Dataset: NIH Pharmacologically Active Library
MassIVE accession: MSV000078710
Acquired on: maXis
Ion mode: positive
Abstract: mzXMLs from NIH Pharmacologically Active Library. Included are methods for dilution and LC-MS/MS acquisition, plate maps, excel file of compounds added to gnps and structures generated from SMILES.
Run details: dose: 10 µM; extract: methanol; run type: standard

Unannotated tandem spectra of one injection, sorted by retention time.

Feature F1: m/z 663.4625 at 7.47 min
data <- data.frame(mz = c(147.115, 251.045, 307.108, 327.077, 328.080, 383.141, 384.142, 385.141, 439.201, 440.204, 495.264, 496.269, 497.267, 551.328, 552.329, 553.332, 607.391, 608.397),
  intensity = c(12, 9, 8, 34, 7, 74, 23, 4, 100, 24, 91, 44, 8, 51, 34, 5, 10, 8))

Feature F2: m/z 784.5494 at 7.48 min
data <- data.frame(mz = c(106.074, 107.071, 118.897, 120.085, 121.087, 122.096, 122.139, 123.097, 124.086, 125.094, 307.105, 327.092, 363.323, 383.136, 409.275, 439.203, 440.189, 495.222, 495.267, 495.328, 496.352, 497.282, 498.270, 551.334, 552.335, 569.364, 574.037, 607.374, 607.421, 608.399, 685.428, 686.436, 692.956, 709.351, 735.483, 747.416),
  intensity = c(7, 26, 6, 7, 7, 100, 8, 21, 16, 6, 8, 7, 8, 6, 9, 14, 6, 6, 17, 7, 6, 7, 6, 14, 6, 8, 6, 8, 13, 8, 16, 9, 7, 6, 6, 8))

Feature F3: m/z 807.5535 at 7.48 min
data <- data.frame(mz = c(115.074, 133.981, 147.091, 148.101, 185.078, 220.167, 273.177, 300.090, 327.081, 344.813, 525.962, 549.327, 575.880, 592.204, 598.104, 607.388, 612.352, 635.413, 648.413, 651.279, 660.909, 663.316, 665.323, 666.286, 666.370, 670.456, 685.420, 705.313, 706.545, 736.465, 747.895, 760.203, 761.416, 787.431, 789.247, 807.544),
  intensity = c(13, 17, 56, 17, 14, 18, 14, 13, 15, 14, 16, 14, 13, 15, 14, 14, 14, 15, 14, 13, 15, 14, 23, 14, 17, 13, 15, 17, 15, 14, 15, 15, 13, 17, 15, 100))

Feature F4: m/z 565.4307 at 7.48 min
data <- data.frame(mz = c(67.910, 91.040, 106.943, 132.009, 158.969, 197.124, 213.159, 243.975, 282.279, 283.309, 298.100, 298.303, 324.151, 390.250, 408.048, 419.158, 429.300, 439.309, 465.227, 490.865, 492.038, 504.218, 504.321, 523.341, 526.323, 547.830, 555.492, 555.980, 561.579, 562.319, 562.414, 563.379, 563.585, 563.859),
  intensity = c(35, 27, 15, 37, 23, 26, 31, 7, 24, 20, 27, 31, 21, 12, 18, 42, 31, 36, 24, 27, 31, 25, 30, 21, 11, 20, 8, 16, 37, 27, 18, 100, 16, 47))

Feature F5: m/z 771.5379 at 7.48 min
data <- data.frame(mz = c(80.077, 108.081, 109.072, 114.094, 158.961, 159.961, 194.992, 244.846, 250.185, 305.162, 311.966, 327.211, 437.783, 438.270, 438.787, 439.222, 440.224, 444.866, 495.256, 508.545, 551.326, 583.883, 607.373, 683.453, 685.436, 686.434, 687.427, 700.958, 711.165, 717.544, 731.580, 742.408, 767.409, 768.965, 769.014, 769.480),
  intensity = c(19, 100, 20, 18, 15, 16, 27, 16, 14, 14, 14, 14, 24, 21, 19, 15, 20, 22, 15, 14, 17, 19, 15, 26, 37, 39, 28, 16, 16, 14, 17, 18, 20, 16, 19, 16))

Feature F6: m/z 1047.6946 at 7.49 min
data <- data.frame(mz = c(95.082, 107.962, 133.985, 175.952, 177.966, 201.858, 287.124, 325.259, 381.120, 383.127, 383.248, 383.279, 384.125, 384.199, 384.244, 384.312, 385.224, 386.231, 386.265, 390.282, 406.096, 449.774, 481.587, 495.269, 496.259, 529.350, 603.064, 682.736, 685.430, 686.437, 687.429, 692.418, 693.910, 703.427, 828.867, 904.248),
  intensity = c(9, 14, 10, 8, 9, 10, 10, 10, 10, 12, 8, 18, 10, 8, 9, 11, 17, 10, 13, 9, 12, 8, 9, 19, 17, 8, 8, 10, 100, 52, 10, 9, 12, 9, 11, 10))

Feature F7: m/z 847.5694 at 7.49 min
data <- data.frame(mz = c(158.102, 175.991, 183.094, 184.085, 184.112, 185.116, 186.131, 187.091, 188.103, 189.159, 217.144, 245.760, 284.994, 306.893, 308.803, 371.165, 434.910, 554.629, 589.336, 607.388, 613.747, 640.188, 642.411, 648.286, 667.321, 682.096, 684.276, 685.436, 686.439, 688.416, 707.434, 765.348, 779.292, 808.026, 845.567, 846.054),
  intensity = c(20, 15, 18, 15, 16, 71, 40, 19, 14, 16, 16, 20, 15, 23, 15, 16, 18, 17, 17, 15, 14, 18, 14, 13, 18, 22, 13, 100, 41, 14, 15, 13, 16, 37, 15, 15))

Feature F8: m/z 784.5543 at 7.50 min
data <- data.frame(mz = c(107.074, 108.078, 122.097, 123.095, 124.086, 439.201, 495.261, 496.265, 607.402, 608.384, 685.440, 685.476, 686.422),
  intensity = c(9, 4, 100, 13, 23, 9, 9, 5, 8, 4, 12, 5, 4))

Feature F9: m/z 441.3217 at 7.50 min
data <- data.frame(mz = c(184.886, 191.138, 191.184, 192.069, 208.036, 233.015, 233.046, 245.024, 246.022, 247.091, 263.046, 264.045, 266.092, 271.105, 278.090, 284.071, 321.994, 325.144, 331.028, 338.328, 343.019, 343.997, 345.153, 352.676, 353.178, 353.653, 353.681, 354.183, 354.671, 364.075, 367.722, 387.018, 395.320, 412.228, 422.094, 441.320),
  intensity = c(18, 38, 26, 23, 17, 22, 21, 19, 25, 25, 21, 19, 28, 17, 44, 30, 20, 18, 19, 23, 23, 20, 23, 100, 40, 23, 75, 24, 49, 19, 17, 18, 23, 18, 19, 78))

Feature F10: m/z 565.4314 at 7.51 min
data <- data.frame(mz = c(167.976, 184.894, 184.988, 196.056, 203.139, 208.880, 208.984, 220.977, 221.104, 231.287, 242.182, 277.985, 301.170, 327.092, 332.169, 338.764, 341.296, 360.745, 385.137, 435.251, 452.205, 495.342, 562.169, 562.384, 562.844, 563.375, 565.429),
  intensity = c(44, 44, 55, 39, 58, 24, 34, 41, 54, 37, 41, 18, 37, 56, 24, 27, 31, 37, 33, 37, 34, 42, 34, 26, 43, 93, 100))

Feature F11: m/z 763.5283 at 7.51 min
data <- data.frame(mz = c(145.087, 246.253, 272.865, 305.698, 309.275, 352.801, 359.876, 383.131, 385.215, 430.786, 437.138, 439.219, 440.205, 493.744, 495.256, 495.298, 503.040, 519.206, 536.159, 552.204, 562.136, 570.234, 570.824, 605.385, 608.377, 646.322, 663.450, 684.021, 685.423, 687.442, 688.445, 690.747, 708.303, 718.531, 747.488, 760.506),
  intensity = c(41, 37, 30, 34, 33, 30, 28, 33, 41, 49, 27, 33, 31, 27, 30, 31, 27, 29, 27, 31, 38, 33, 27, 37, 35, 30, 44, 45, 100, 44, 56, 28, 27, 28, 29, 42))

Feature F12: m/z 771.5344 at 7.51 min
data <- data.frame(mz = c(45.938, 89.086, 107.968, 108.080, 109.076, 110.071, 179.002, 186.880, 195.989, 221.172, 232.174, 264.798, 264.928, 278.078, 281.103, 343.128, 343.226, 371.234, 377.210, 387.233, 439.221, 451.274, 489.314, 495.269, 501.015, 506.353, 607.388, 671.311, 685.441, 685.449, 686.453, 702.420, 727.377, 729.327, 767.454, 769.657),
  intensity = c(46, 32, 29, 99, 55, 29, 32, 33, 25, 28, 39, 33, 26, 28, 30, 32, 28, 37, 44, 28, 33, 32, 36, 41, 29, 32, 26, 31, 68, 100, 67, 35, 29, 26, 28, 28))

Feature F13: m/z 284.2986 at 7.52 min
data <- data.frame(mz = c(91.065, 102.087, 103.994, 116.110, 130.123, 139.128, 143.016, 145.083, 154.068, 159.152, 159.863, 170.083, 171.099, 185.086, 185.121, 185.143, 185.818, 186.119, 194.862, 197.018, 197.116, 198.084, 198.123, 209.099, 210.128, 211.136, 212.146, 213.113, 214.218, 226.107, 226.215, 240.160, 258.213, 259.123, 261.212, 282.229),
  intensity = c(63, 47, 50, 51, 47, 33, 50, 41, 45, 61, 42, 51, 15, 43, 12, 64, 43, 47, 56, 50, 61, 40, 55, 60, 16, 36, 40, 22, 100, 27, 18, 34, 34, 24, 25, 39))

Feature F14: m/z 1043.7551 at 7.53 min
data <- data.frame(mz = c(308.901, 371.975, 378.277, 380.219, 383.274, 385.230, 385.310, 428.118, 685.433, 686.437, 687.443, 688.443, 691.370),
  intensity = c(4, 5, 4, 4, 8, 7, 7, 4, 100, 43, 10, 6, 4))

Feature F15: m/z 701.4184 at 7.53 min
data <- data.frame(mz = c(117.089, 118.853, 129.985, 159.157, 184.115, 226.949, 240.846, 250.954, 305.201, 313.272, 345.216, 346.219, 369.193, 408.237, 556.647, 557.272, 567.268, 578.539, 578.955, 601.399, 619.406, 622.247, 641.423, 661.534, 666.319, 672.912, 685.396, 686.398, 691.951, 698.385, 698.432, 698.800, 699.069, 699.421, 699.468, 699.548),
  intensity = c(100, 63, 75, 75, 56, 74, 67, 47, 70, 75, 49, 77, 49, 75, 67, 72, 82, 44, 82, 51, 56, 53, 81, 46, 46, 68, 58, 65, 51, 56, 61, 65, 77, 53, 84, 54))

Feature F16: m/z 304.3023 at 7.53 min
data <- data.frame(mz = c(91.050, 116.049, 134.096, 149.114, 166.078, 202.161, 205.183, 212.233, 213.238, 215.114, 230.147, 232.217, 246.128, 272.195, 285.300, 302.180, 302.235),
  intensity = c(44, 59, 27, 33, 43, 50, 51, 100, 45, 15, 37, 50, 32, 30, 32, 36, 14))

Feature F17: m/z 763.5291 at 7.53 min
data <- data.frame(mz = c(100.114, 102.096, 102.128, 107.968, 115.067, 123.076, 147.103, 154.101, 187.133, 192.063, 223.163, 279.158, 331.184, 381.294, 416.880, 443.788, 475.071, 495.265, 521.195, 551.300, 571.104, 579.473, 579.952, 592.369, 607.388, 617.515, 626.395, 664.464, 665.314, 665.472, 669.086, 685.302, 685.435, 726.347, 757.145, 761.489),
  intensity = c(21, 24, 24, 21, 21, 20, 22, 30, 29, 19, 21, 18, 17, 19, 22, 17, 18, 17, 17, 20, 18, 19, 18, 20, 35, 21, 19, 23, 19, 24, 18, 25, 100, 20, 25, 18))

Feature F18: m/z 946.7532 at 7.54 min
data <- data.frame(mz = c(86.096, 185.116, 198.221, 226.158, 239.116, 282.145, 282.205, 284.140, 285.118, 285.199, 286.121, 288.161, 314.118, 363.179, 417.217, 439.191, 440.225, 442.820, 448.728, 491.288, 495.262, 496.275, 497.272, 550.083, 551.331, 552.337, 607.389, 608.400, 609.415, 662.610, 663.452, 664.440, 664.469, 665.458, 685.423, 781.600),
  intensity = c(17, 18, 17, 17, 17, 17, 19, 25, 16, 27, 19, 18, 19, 17, 18, 42, 17, 19, 17, 23, 100, 32, 18, 19, 75, 26, 41, 43, 21, 17, 50, 30, 58, 19, 40, 17))

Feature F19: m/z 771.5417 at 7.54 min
data <- data.frame(mz = c(99.086, 105.965, 106.082, 108.080, 108.103, 109.072, 110.082, 171.975, 183.066, 263.162, 290.965, 307.835, 341.215, 346.886, 379.145, 379.932, 387.241, 437.808, 439.218, 495.244, 516.127, 521.367, 525.365, 551.143, 551.344, 575.355, 608.350, 617.406, 685.436, 686.428, 687.420, 727.352, 727.411, 728.349, 748.527, 768.460),
  intensity = c(22, 19, 18, 100, 17, 36, 20, 17, 24, 16, 16, 14, 23, 18, 14, 15, 14, 18, 17, 18, 15, 16, 15, 14, 14, 15, 18, 15, 32, 16, 17, 18, 15, 20, 18, 15))

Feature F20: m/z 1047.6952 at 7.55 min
data <- data.frame(mz = c(184.894, 218.163, 223.052, 235.269, 298.688, 369.797, 374.767, 383.271, 383.311, 384.261, 385.233, 385.270, 385.297, 386.233, 388.283, 398.925, 465.253, 495.286, 551.298, 561.315, 607.394, 608.242, 608.610, 633.809, 637.944, 665.292, 685.432, 686.441, 686.756, 687.437, 692.923, 693.396, 694.408, 694.655, 726.432, 815.752),
  intensity = c(9, 11, 8, 12, 9, 10, 8, 23, 17, 8, 20, 8, 9, 21, 14, 9, 9, 12, 14, 9, 18, 10, 10, 8, 9, 8, 100, 84, 10, 20, 9, 20, 9, 9, 8, 8))

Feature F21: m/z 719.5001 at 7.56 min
data <- data.frame(mz = c(161.129, 251.047, 294.920, 303.846, 342.978, 383.137, 384.153, 394.801, 439.201, 440.204, 440.236, 493.554, 495.266, 495.851, 496.267, 527.557, 532.492, 551.325, 552.325, 553.332, 606.378, 607.314, 607.392, 608.394, 609.404, 641.443, 660.357, 661.452, 663.468, 663.552, 664.455, 673.500, 675.428, 717.421, 717.522, 719.491),
  intensity = c(12, 21, 13, 12, 15, 84, 13, 13, 59, 26, 19, 14, 100, 15, 29, 14, 14, 69, 35, 17, 13, 15, 96, 21, 13, 13, 12, 16, 20, 13, 12, 12, 16, 12, 13, 91))

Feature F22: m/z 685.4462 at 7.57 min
data <- data.frame(mz = c(497.276),
  intensity = c(100))

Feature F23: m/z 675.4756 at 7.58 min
data <- data.frame(mz = c(148.017, 150.141, 175.796, 211.029, 237.125, 247.200, 251.039, 267.949, 269.832, 302.848, 327.069, 383.139, 383.225, 412.248, 412.939, 427.903, 439.201, 439.663, 481.342, 495.266, 497.261, 497.324, 502.914, 551.324, 551.408, 552.328, 591.294, 600.276, 607.385, 659.360, 663.443, 671.461, 671.951, 672.297, 672.472, 673.432),
  intensity = c(9, 8, 9, 8, 8, 9, 17, 8, 10, 9, 10, 45, 8, 8, 10, 11, 59, 8, 14, 100, 11, 11, 9, 84, 8, 10, 8, 8, 50, 9, 12, 8, 8, 11, 12, 8))

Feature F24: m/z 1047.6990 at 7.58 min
data <- data.frame(mz = c(72.006, 142.938, 210.852, 330.264, 338.346, 338.377, 369.304, 369.361, 383.270, 383.299, 384.203, 385.235, 386.192, 386.241, 389.390, 391.242, 417.249, 512.827, 536.301, 551.329, 552.344, 610.634, 629.302, 662.425, 663.880, 685.432, 686.437, 687.433, 687.450, 691.416, 691.916, 692.403, 692.927, 693.403, 705.358, 882.653),
  intensity = c(10, 14, 12, 11, 11, 10, 14, 10, 18, 11, 11, 59, 10, 10, 11, 10, 12, 10, 11, 16, 10, 11, 11, 10, 11, 100, 36, 13, 19, 10, 13, 19, 18, 25, 13, 10))

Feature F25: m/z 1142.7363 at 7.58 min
data <- data.frame(mz = c(52.978, 59.941, 117.094, 132.987, 140.136, 200.799, 226.954, 228.255, 265.969, 305.114, 306.893, 337.753, 361.334, 394.334, 463.370, 475.465, 477.268, 478.282, 479.265, 480.270, 481.290, 481.338, 482.255, 482.343, 484.321, 491.892, 495.254, 551.325, 553.341, 607.397, 628.358, 685.424, 686.428, 687.444, 691.914, 1122.604),
  intensity = c(23, 26, 21, 21, 28, 26, 21, 32, 35, 30, 20, 30, 21, 24, 25, 19, 19, 22, 100, 38, 30, 21, 20, 21, 23, 32, 19, 21, 22, 21, 20, 74, 64, 38, 26, 23))

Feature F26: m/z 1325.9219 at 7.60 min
data <- data.frame(mz = c(383.148, 439.199, 440.202, 495.265, 496.266, 497.267, 551.328, 552.329, 553.334, 607.387, 608.395, 609.393, 658.461, 663.452, 664.455, 665.454, 1286.756),
  intensity = c(5, 16, 5, 100, 30, 8, 77, 27, 12, 60, 42, 14, 4, 92, 39, 20, 5))

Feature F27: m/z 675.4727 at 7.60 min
data <- data.frame(mz = c(132.094, 185.999, 295.005, 297.877, 307.102, 317.978, 327.067, 327.071, 353.684, 357.956, 360.004, 375.241, 377.782, 383.144, 415.158, 429.321, 439.125, 439.156, 439.201, 439.296, 439.334, 460.256, 463.006, 483.800, 494.434, 495.266, 495.386, 536.264, 551.325, 559.444, 584.413, 607.391, 641.438, 663.448, 672.403, 673.660),
  intensity = c(10, 11, 9, 9, 10, 10, 18, 11, 9, 9, 10, 11, 10, 24, 9, 11, 9, 15, 72, 11, 17, 14, 13, 9, 9, 100, 10, 12, 61, 10, 11, 74, 9, 10, 10, 9))

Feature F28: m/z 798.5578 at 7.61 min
data <- data.frame(mz = c(50.944, 121.092, 129.984, 133.077, 134.096, 134.999, 136.018, 136.111, 137.110, 139.102, 140.108, 153.816, 226.954, 292.076, 341.061, 342.790, 343.192, 439.200, 440.202, 447.283, 448.808, 463.263, 486.408, 551.316, 580.416, 595.711, 608.380, 663.325, 663.453, 682.413, 686.425, 687.431, 703.443, 767.944, 795.529, 796.513),
  intensity = c(14, 16, 15, 13, 29, 15, 20, 100, 59, 14, 14, 12, 12, 12, 14, 17, 15, 16, 12, 15, 14, 11, 14, 12, 12, 14, 11, 12, 22, 21, 27, 25, 15, 13, 18, 13))

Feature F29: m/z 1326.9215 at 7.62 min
data <- data.frame(mz = c(218.145, 226.955, 327.083, 363.175, 364.169, 370.414, 371.936, 439.197, 440.212, 441.198, 459.185, 495.266, 496.264, 497.270, 517.384, 517.819, 524.589, 535.924, 550.984, 551.159, 551.324, 551.558, 552.329, 553.327, 553.788, 607.388, 607.618, 608.393, 609.388, 609.597, 662.681, 663.450, 664.452, 665.456, 665.543, 688.483),
  intensity = c(4, 5, 4, 4, 6, 5, 4, 11, 12, 4, 5, 100, 28, 5, 5, 5, 5, 4, 4, 5, 80, 5, 39, 16, 4, 96, 5, 55, 15, 5, 4, 87, 69, 18, 5, 5))

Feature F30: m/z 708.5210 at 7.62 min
data <- data.frame(mz = c(47.908, 187.005, 214.093, 267.174, 291.760, 327.059, 383.135, 414.104, 422.069, 439.199, 440.204, 440.212, 443.243, 487.295, 493.107, 495.261, 496.263, 497.377, 551.329, 552.326, 575.321, 593.202, 607.394, 608.392, 609.366, 647.384, 647.419, 655.430, 663.410, 663.461, 664.451, 669.471, 687.325, 690.400, 705.518, 706.476),
  intensity = c(23, 21, 20, 26, 26, 24, 40, 20, 23, 93, 51, 48, 22, 20, 22, 82, 29, 21, 74, 100, 31, 26, 81, 49, 20, 21, 40, 27, 26, 29, 40, 28, 23, 23, 20, 20))

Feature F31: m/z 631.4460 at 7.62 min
data <- data.frame(mz = c(122.095, 133.081, 158.961, 171.041, 233.173, 249.223, 273.161, 330.991, 346.196, 410.157, 415.446, 478.739, 511.417, 586.423, 588.200, 591.458, 619.975, 625.378, 628.039, 631.438),
  intensity = c(14, 10, 14, 19, 14, 10, 12, 12, 12, 10, 10, 16, 7, 11, 5, 10, 6, 7, 10, 100))

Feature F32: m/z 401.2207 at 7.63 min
data <- data.frame(mz = c(89.067, 100.049, 123.872, 124.078, 133.095, 135.077, 147.122, 191.146, 207.023, 208.050, 209.019, 222.020, 225.987, 230.056, 233.012, 250.058, 253.083, 256.970, 258.069, 262.026, 262.051, 263.049, 267.070, 278.083, 280.066, 291.062, 291.085, 292.069, 297.106, 325.657, 326.000, 326.140, 338.035, 345.179, 347.030, 352.682),
  intensity = c(32, 30, 32, 33, 36, 35, 31, 66, 40, 35, 36, 51, 36, 31, 35, 34, 29, 30, 29, 29, 49, 34, 31, 100, 31, 39, 34, 36, 36, 29, 40, 42, 46, 30, 37, 66))

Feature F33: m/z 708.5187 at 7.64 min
data <- data.frame(mz = c(133.084, 158.961, 225.242, 251.038, 352.827, 359.162, 363.162, 377.673, 383.141, 384.144, 438.291, 439.201, 440.200, 440.229, 441.222, 495.013, 495.263, 496.266, 499.411, 531.793, 550.306, 551.326, 552.328, 564.199, 607.394, 608.378, 608.409, 624.219, 663.437, 664.028, 664.453, 669.466, 683.432, 687.448, 705.487, 706.437),
  intensity = c(26, 19, 19, 19, 25, 19, 25, 21, 65, 20, 23, 57, 50, 45, 20, 20, 100, 55, 22, 19, 25, 86, 60, 20, 79, 29, 49, 19, 29, 20, 35, 26, 19, 21, 19, 19))

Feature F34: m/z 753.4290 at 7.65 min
data <- data.frame(mz = c(48.913, 86.892, 94.065, 299.022, 301.142, 388.198, 419.247, 471.156, 485.205, 495.323, 519.260, 551.317, 607.372, 631.414, 639.281, 647.402, 656.070, 658.087, 685.436, 685.498, 686.428, 687.438, 691.368, 692.404, 693.316, 693.427, 709.376, 709.436, 710.376, 711.268, 711.376, 712.383, 712.630, 721.365, 749.490, 750.995),
  intensity = c(9, 9, 17, 10, 9, 12, 8, 10, 8, 10, 10, 10, 9, 12, 9, 13, 9, 9, 100, 15, 27, 22, 8, 18, 12, 13, 38, 9, 42, 9, 34, 20, 9, 9, 12, 8))

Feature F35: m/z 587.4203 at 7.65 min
data <- data.frame(mz = c(112.007, 112.045, 114.106, 137.935, 163.138, 249.144, 331.864, 342.267, 351.377, 354.219, 363.251, 380.851, 383.797, 387.342, 403.189, 419.223, 424.201, 469.339, 510.107, 510.408, 519.282, 519.772, 520.244, 521.085, 541.387, 562.508, 579.999, 581.260, 582.018, 582.345, 584.383, 584.455, 585.495),
  intensity = c(61, 54, 22, 96, 94, 57, 76, 35, 59, 20, 81, 35, 72, 50, 70, 54, 57, 39, 46, 91, 56, 63, 39, 20, 57, 57, 43, 37, 31, 39, 100, 56, 33))

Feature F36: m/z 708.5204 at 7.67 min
data <- data.frame(mz = c(147.116, 169.193, 191.140, 307.111, 327.066, 331.165, 363.157, 383.134, 384.146, 417.921, 439.202, 440.205, 440.211, 452.933, 495.263, 495.918, 496.269, 510.355, 547.448, 551.319, 552.316, 552.347, 553.340, 607.219, 607.390, 608.399, 626.215, 635.383, 648.414, 663.449, 664.474, 669.461, 669.611, 687.477, 689.547, 691.407),
  intensity = c(13, 12, 12, 24, 14, 14, 14, 38, 13, 12, 69, 20, 16, 17, 100, 13, 48, 16, 13, 78, 35, 24, 13, 15, 46, 23, 15, 12, 13, 14, 20, 15, 13, 21, 16, 16))

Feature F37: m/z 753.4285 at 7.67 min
data <- data.frame(mz = c(93.057, 94.066, 117.085, 266.141, 269.094, 306.882, 351.072, 383.170, 401.947, 424.288, 463.944, 489.212, 592.233, 596.260, 608.398, 639.735, 647.413, 650.325, 651.305, 683.708, 685.432, 686.435, 687.442, 691.391, 693.322, 693.438, 694.339, 695.350, 696.353, 696.389, 703.369, 708.784, 709.380, 710.383, 711.381, 750.459),
  intensity = c(11, 16, 9, 10, 9, 12, 9, 10, 9, 12, 11, 10, 10, 10, 11, 10, 19, 10, 12, 10, 100, 40, 12, 10, 15, 10, 16, 18, 10, 11, 9, 9, 40, 19, 39, 11))

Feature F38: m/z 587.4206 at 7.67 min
data <- data.frame(mz = c(105.066, 145.099, 151.978, 184.888, 188.093, 192.099, 194.956, 195.081, 209.099, 221.045, 252.163, 253.237, 381.178, 418.059, 429.275, 450.175, 498.754, 502.776, 514.550, 519.256, 519.818, 545.359, 554.371, 579.769, 584.908, 585.332, 585.838, 587.413),
  intensity = c(17, 20, 23, 15, 17, 18, 10, 21, 16, 12, 16, 24, 24, 8, 16, 22, 18, 8, 13, 21, 10, 18, 21, 11, 18, 15, 27, 100))

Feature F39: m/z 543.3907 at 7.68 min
data <- data.frame(mz = c(72.047, 77.000, 115.910, 130.039, 183.114, 184.881, 186.157, 252.735, 302.204, 327.153, 344.140, 379.230, 409.919, 445.395, 493.125, 524.526, 528.448, 529.373, 541.147, 541.314, 541.453, 541.772, 541.833, 543.384),
  intensity = c(16, 12, 6, 14, 13, 17, 15, 9, 15, 8, 10, 6, 12, 12, 13, 15, 14, 12, 4, 15, 9, 4, 21, 100))

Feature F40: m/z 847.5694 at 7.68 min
data <- data.frame(mz = c(67.933, 73.086, 144.888, 155.177, 181.079, 182.014, 182.095, 184.108, 185.111, 185.883, 186.087, 186.107, 186.131, 187.098, 187.120, 188.098, 189.142, 317.896, 465.798, 517.851, 549.844, 552.180, 609.597, 612.909, 650.289, 664.346, 666.305, 669.343, 685.436, 686.406, 686.432, 688.447, 723.356, 764.336, 766.489, 845.589),
  intensity = c(21, 18, 16, 23, 24, 25, 20, 36, 96, 22, 49, 42, 21, 21, 68, 22, 38, 20, 25, 16, 18, 17, 21, 16, 16, 16, 17, 19, 100, 21, 19, 21, 24, 24, 19, 41))
